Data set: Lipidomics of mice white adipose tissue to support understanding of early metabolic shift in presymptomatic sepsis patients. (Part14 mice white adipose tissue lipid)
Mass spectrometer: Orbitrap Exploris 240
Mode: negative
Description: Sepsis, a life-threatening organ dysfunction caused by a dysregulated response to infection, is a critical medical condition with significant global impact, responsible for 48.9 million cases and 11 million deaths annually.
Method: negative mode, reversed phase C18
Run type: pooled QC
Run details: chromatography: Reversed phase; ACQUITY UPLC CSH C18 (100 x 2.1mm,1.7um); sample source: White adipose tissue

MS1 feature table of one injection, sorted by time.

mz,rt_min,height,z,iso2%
771.112,3.45,5.4e5,-,-
696.149,3.45,5.1e5,1,-
203.074,3.45,4.9e5,-,-
795.088,3.45,4.6e5,1,-
796.009,3.45,4.1e5,1,-
824.041,3.45,3.9e5,-,-
1313.165,3.45,3.7e5,1,74
699.106,3.45,3.6e5,-,-
447.063,3.45,3.1e5,-,-
814.013,3.45,2.8e5,1,95
225.007,3.45,2.8e5,-,-
743.139,3.46,2.7e6,1,57
589.070,3.46,2.7e6,1,37
639.127,3.46,2.4e6,1,-
1223.272,3.46,2.3e6,1,-
1115.212,3.46,2.1e6,1,103
1206.262,3.46,1.9e6,1,67
203.087,3.46,1.8e6,-,-
1205.262,3.46,1.5e6,-,-
449.042,3.46,1.3e6,1,29
661.135,3.46,1.2e6,-,-
1274.198,3.46,1.2e6,1,-
539.093,3.46,9.0e5,1,-
807.154,3.46,7.8e5,-,-
560.372,3.46,6.9e5,-,-
643.105,3.46,6.0e5,-,-
761.150,3.46,5.8e5,1,-
760.004,3.46,5.7e5,-,-
1232.261,3.46,4.7e5,1,-
495.049,3.46,4.7e5,-,-
491.090,3.46,4.5e5,-,-
657.063,3.46,4.1e5,-,-
201.071,3.46,4.1e5,-,-
1247.233,3.46,4.0e5,1,-
825.042,3.46,3.9e5,1,-
1025.161,3.46,3.9e5,1,102
1231.258,3.46,3.8e5,-,-
227.495,3.46,3.5e5,-,-
809.155,3.46,3.5e5,-,-
694.055,3.46,3.2e5,-,-
